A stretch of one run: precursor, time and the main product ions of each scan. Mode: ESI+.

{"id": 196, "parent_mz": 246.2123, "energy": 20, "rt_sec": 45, "peakList": {"246.207": 100}}

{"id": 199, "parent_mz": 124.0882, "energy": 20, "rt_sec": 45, "peakList": {"122.098": 100}}

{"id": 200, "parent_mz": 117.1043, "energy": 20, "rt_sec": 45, "peakList": {"70.066": 43, "72.081": 100}}

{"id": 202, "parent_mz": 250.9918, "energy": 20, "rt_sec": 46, "peakList": {"196.967": 52, "223.977": 96, "241.989": 100}}

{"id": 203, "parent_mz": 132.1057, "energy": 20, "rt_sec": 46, "peakList": {"86.096": 100, "89.073": 32}}

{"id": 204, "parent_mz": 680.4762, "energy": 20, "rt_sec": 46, "peakList": {"607.392": 19, "663.455": 100, "664.460": 56, "665.463": 12}}

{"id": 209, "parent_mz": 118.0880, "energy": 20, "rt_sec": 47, "peakList": {"72.081": 100}}

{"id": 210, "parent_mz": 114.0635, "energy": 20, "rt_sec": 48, "peakList": {"70.066": 100}}

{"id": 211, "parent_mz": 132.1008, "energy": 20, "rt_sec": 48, "peakList": {"86.097": 100}}

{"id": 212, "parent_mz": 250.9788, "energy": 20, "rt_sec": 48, "peakList": {"196.965": 57, "223.978": 100, "241.988": 97}}

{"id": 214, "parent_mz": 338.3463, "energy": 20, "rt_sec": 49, "peakList": {"90.055": 87, "338.345": 100}}

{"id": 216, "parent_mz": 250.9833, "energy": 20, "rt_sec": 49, "peakList": {"196.968": 49, "223.977": 87, "241.988": 100}}

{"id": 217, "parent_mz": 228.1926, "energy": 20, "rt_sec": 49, "peakList": {"95.086": 100, "109.103": 67}}

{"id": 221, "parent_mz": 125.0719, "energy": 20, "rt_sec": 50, "peakList": {"125.071": 100}}

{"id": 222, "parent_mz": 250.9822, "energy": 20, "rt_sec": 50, "peakList": {"196.965": 58, "223.976": 100, "241.987": 98}}

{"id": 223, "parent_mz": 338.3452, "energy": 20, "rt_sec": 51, "peakList": {"338.342": 100}}

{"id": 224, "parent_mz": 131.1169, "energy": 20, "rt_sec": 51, "peakList": {"86.096": 100}}

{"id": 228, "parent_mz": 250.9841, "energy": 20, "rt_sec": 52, "peakList": {"196.967": 36, "223.977": 100, "241.989": 66}}

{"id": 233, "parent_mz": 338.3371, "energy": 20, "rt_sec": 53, "peakList": {"90.056": 100}}

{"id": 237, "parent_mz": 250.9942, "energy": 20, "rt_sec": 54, "peakList": {"196.966": 64, "223.976": 100, "241.988": 96}}

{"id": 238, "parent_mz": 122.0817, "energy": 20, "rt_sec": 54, "peakList": {"122.097": 100}}

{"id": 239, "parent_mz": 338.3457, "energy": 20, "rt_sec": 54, "peakList": {"90.055": 83, "338.343": 100}}

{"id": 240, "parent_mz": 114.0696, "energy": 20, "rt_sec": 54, "peakList": {"70.065": 64, "114.067": 100}}

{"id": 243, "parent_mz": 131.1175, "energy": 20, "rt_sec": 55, "peakList": {"86.097": 100}}

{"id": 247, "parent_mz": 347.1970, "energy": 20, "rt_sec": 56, "peakList": {"71.086": 85, "161.062": 89, "313.273": 100}}

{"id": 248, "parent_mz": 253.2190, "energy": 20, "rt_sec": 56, "peakList": {"196.966": 76, "223.978": 89, "241.988": 100, "250.990": 67}}

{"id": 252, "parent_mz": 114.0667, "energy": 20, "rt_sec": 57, "peakList": {"70.065": 71, "114.067": 100}}

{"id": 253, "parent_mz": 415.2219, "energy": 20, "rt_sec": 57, "peakList": {"119.086": 100}}

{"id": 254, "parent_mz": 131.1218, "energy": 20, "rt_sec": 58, "peakList": {"86.097": 100}}

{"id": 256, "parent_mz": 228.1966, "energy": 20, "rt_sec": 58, "peakList": {"95.086": 100}}

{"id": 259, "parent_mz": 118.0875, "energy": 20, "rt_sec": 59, "peakList": {"72.081": 100}}

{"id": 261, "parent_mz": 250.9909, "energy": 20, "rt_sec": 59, "peakList": {"196.967": 42, "223.977": 100, "241.988": 60, "250.988": 30}}

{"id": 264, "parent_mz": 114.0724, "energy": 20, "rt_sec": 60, "peakList": {"70.065": 100}}

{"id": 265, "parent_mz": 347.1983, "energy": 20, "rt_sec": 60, "peakList": {"313.275": 100}}

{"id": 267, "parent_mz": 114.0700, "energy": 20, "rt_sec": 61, "peakList": {"70.065": 69, "114.067": 100}}

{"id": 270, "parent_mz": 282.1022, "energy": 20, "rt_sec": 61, "peakList": {"73.029": 67, "282.101": 100}}

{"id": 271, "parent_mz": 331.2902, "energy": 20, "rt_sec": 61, "peakList": {"91.055": 100, "149.026": 39}}

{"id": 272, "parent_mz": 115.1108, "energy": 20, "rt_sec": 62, "peakList": {"70.065": 91, "72.081": 100}}

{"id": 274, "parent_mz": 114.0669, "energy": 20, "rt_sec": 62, "peakList": {"70.066": 100, "114.067": 71}}

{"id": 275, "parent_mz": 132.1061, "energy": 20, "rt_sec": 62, "peakList": {"86.098": 100, "89.070": 69}}

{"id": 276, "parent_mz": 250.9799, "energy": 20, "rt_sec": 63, "peakList": {"196.967": 73, "223.977": 100, "241.989": 76}}

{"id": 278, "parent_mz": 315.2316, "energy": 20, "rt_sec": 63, "peakList": {"91.055": 100, "149.024": 35, "315.231": 23}}

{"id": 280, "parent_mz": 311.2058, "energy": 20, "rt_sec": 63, "peakList": {"91.055": 100, "149.024": 26}}

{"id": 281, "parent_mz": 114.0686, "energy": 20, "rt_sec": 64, "peakList": {"70.066": 93, "114.068": 100}}

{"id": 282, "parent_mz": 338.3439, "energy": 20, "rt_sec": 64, "peakList": {"338.340": 100}}

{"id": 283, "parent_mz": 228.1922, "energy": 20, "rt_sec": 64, "peakList": {"69.070": 67, "81.070": 75, "95.086": 100}}

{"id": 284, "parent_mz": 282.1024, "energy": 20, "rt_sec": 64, "peakList": {"73.028": 100, "282.101": 81}}

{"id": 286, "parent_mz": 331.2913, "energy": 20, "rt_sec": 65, "peakList": {"91.054": 100, "149.024": 42}}

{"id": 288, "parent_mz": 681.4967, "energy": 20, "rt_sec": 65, "peakList": {"607.391": 22, "608.395": 15, "663.455": 100, "664.456": 49, "665.462": 11}}

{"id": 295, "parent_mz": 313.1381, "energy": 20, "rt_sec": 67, "peakList": {"91.055": 100, "149.023": 43, "311.199": 45}}

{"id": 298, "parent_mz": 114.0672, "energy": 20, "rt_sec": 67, "peakList": {"70.065": 79, "114.066": 100}}

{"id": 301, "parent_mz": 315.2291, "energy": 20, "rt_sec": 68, "peakList": {"91.054": 100, "149.026": 35, "315.230": 25}}

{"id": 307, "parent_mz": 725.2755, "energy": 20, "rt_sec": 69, "peakList": {"363.171": 26, "419.232": 62, "420.240": 21, "475.300": 100, "476.301": 36, "725.268": 20}}

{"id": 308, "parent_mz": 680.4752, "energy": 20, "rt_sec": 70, "peakList": {"607.390": 19, "663.456": 100, "664.462": 41, "665.463": 14}}

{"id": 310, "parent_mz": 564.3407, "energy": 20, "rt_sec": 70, "peakList": {"90.055": 100, "419.236": 72, "475.302": 76, "564.344": 91}}

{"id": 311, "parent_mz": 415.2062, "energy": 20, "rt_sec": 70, "peakList": {"119.086": 100}}

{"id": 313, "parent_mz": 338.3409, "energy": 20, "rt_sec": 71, "peakList": {"338.345": 100}}

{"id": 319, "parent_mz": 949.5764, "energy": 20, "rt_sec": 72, "peakList": {"419.236": 18, "473.959": 7, "475.299": 100, "476.302": 31, "477.305": 5, "949.585": 32}}

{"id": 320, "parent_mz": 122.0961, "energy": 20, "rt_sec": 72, "peakList": {"122.097": 100}}

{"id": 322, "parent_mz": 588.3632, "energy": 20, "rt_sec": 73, "peakList": {"114.067": 100, "116.072": 14}}

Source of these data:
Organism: Homo sapiens
Instrument: Bruker Impact II QqTOF
Clinical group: compensated NAFLD-related cirrhosis
Method: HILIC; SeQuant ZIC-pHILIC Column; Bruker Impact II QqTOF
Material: serum
Sample: chromatography: HILIC; SeQuant ZIC-pHILIC Column
Data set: Cirrhosis-related metabolomics study
Repository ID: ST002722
